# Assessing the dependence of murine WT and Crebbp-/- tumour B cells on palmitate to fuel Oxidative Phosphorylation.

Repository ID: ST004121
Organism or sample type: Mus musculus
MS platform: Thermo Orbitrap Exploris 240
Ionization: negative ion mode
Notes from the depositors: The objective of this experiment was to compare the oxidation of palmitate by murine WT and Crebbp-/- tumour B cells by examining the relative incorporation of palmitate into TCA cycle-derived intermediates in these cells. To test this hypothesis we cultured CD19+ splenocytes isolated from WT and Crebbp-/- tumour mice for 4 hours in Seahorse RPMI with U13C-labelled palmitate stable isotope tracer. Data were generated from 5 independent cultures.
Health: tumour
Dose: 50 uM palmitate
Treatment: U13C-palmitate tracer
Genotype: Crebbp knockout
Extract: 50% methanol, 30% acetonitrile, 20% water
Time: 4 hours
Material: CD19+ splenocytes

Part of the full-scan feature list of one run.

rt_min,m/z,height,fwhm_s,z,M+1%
22.14,169.098,7.2e5,18,-,-
22.20,74.025,1.0e5,8,-,-
22.30,149.108,6.6e5,7,-,-
22.30,165.058,1.1e5,39,1,20
22.39,106.041,5.5e5,4,-,-
22.39,83.025,1.4e5,8,-,-
22.39,107.036,1.2e5,6,-,-
22.39,91.030,9.6e4,4,-,-
22.39,145.051,6.6e4,5,-,-
22.39,110.036,3.8e4,18,-,-
22.42,149.108,6.8e5,8,-,-
22.55,149.108,6.5e5,4,-,-
22.56,169.098,7.2e5,7,-,-
22.64,74.025,9.8e4,12,-,-
22.69,149.108,6.3e5,11,-,-
22.70,73.030,5.1e5,15,-,-
22.72,169.098,7.1e5,9,-,-
22.74,106.041,3.2e5,4,-,-
22.77,74.025,1.1e5,7,-,-
22.77,107.036,9.0e4,6,-,-
22.77,110.036,5.5e4,6,-,-
22.86,74.025,1.0e5,6,-,-
22.88,149.108,6.5e5,10,-,-
